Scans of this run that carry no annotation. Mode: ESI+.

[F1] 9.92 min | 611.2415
strong (>30%): 483.328
medium (5-30%): 411.138 531.385

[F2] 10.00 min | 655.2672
strong (>30%): 527.354 528.357
medium (5-30%): 217.104 327.005
weak (<5%): 328.009 455.164 529.359 575.411

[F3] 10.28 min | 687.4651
strong (>30%): 687.463

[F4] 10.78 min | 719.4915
strong (>30%): 719.495
weak (<5%): 104.106

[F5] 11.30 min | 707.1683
strong (>30%): 707.167
medium (5-30%): 133.085 214.074 260.992 278.167 328.081 417.360 423.196 446.089 454.216 519.357 533.376 568.318 580.357

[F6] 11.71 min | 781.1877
strong (>30%): 779.399 781.183
medium (5-30%): 135.993 142.041 168.020 168.043 242.787 279.028 322.962 412.172 412.924 473.924 713.172 775.786

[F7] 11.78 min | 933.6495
strong (>30%): 933.646
medium (5-30%): 58.945 132.089 141.839 165.025 211.137 218.101 220.232 220.821 385.177 498.835 558.398
weak (<5%): 141.850 186.124

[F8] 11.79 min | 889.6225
strong (>30%): 889.619
weak (<5%): 889.764 889.835

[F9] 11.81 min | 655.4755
strong (>30%): 655.472
medium (5-30%): 142.938
weak (<5%): 58.977 80.947 91.913 115.072 127.120 170.802 180.155 277.814 347.255 506.875 527.349 591.936

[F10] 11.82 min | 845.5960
strong (>30%): 845.593
weak (<5%): 845.730 845.793

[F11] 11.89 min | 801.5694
strong (>30%): 801.566

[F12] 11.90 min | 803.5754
strong (>30%): 803.572
weak (<5%): 105.070 113.844 131.086 136.016 141.912 157.101 169.971 269.247 320.102 435.065 558.081 595.473 675.624

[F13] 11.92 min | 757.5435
strong (>30%): 757.541
weak (<5%): 557.363

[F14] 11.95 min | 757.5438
strong (>30%): 757.541
weak (<5%): 557.360

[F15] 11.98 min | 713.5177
strong (>30%): 713.515
weak (<5%): 513.339

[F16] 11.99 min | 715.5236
strong (>30%): 715.521
weak (<5%): 298.220

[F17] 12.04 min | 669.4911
strong (>30%): 669.489

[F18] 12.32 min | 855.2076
strong (>30%): 855.203
medium (5-30%): 105.969 227.200 297.183 309.169 355.224 371.218 399.346 476.656 556.545 575.510 629.414 742.147 780.446

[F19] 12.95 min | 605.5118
strong (>30%): 323.255 605.503

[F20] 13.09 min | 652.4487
strong (>30%): 467.233 537.311
medium (5-30%): 397.155 607.386
weak (<5%): 89.059 133.085 311.294 327.076

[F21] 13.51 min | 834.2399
strong (>30%): 167.055 225.042 239.094 299.061 300.061 301.058 355.069 356.069 357.067 359.027
medium (5-30%): 91.057 240.095 360.027 361.026

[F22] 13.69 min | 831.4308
strong (>30%): 555.219 603.219 831.427
medium (5-30%): 270.985 273.179 321.179 329.027 556.223 604.221
weak (<5%): 230.993 288.996 453.278 501.280

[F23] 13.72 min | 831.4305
strong (>30%): 555.219 603.219 831.427
medium (5-30%): 270.985 273.179 321.179 329.027 556.224
weak (<5%): 288.996 501.277 604.211

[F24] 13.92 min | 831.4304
strong (>30%): 555.219 603.220 831.427
medium (5-30%): 198.974 270.986 273.179 285.241 288.993 321.178 329.027 583.242
weak (<5%): 230.992 441.867 453.217

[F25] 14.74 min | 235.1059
strong (>30%): 151.038 235.105
medium (5-30%): 111.053 217.121
weak (<5%): 147.116 161.058 175.075 175.111 179.105 189.091 189.127 193.122 207.053 217.084

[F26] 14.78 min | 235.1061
strong (>30%): 151.038 235.105
medium (5-30%): 111.053 217.121
weak (<5%): 147.079 147.116 161.095 175.074 175.111 179.106 189.090 189.126 207.053 217.085

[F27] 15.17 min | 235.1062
strong (>30%): 151.038 235.106
medium (5-30%): 111.053 175.075 179.106 189.090 189.127 217.122
weak (<5%): 148.927 161.095 175.148 193.122 217.085

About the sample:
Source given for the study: environmental samples
MS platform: LTQ Orbitrap Elite
Study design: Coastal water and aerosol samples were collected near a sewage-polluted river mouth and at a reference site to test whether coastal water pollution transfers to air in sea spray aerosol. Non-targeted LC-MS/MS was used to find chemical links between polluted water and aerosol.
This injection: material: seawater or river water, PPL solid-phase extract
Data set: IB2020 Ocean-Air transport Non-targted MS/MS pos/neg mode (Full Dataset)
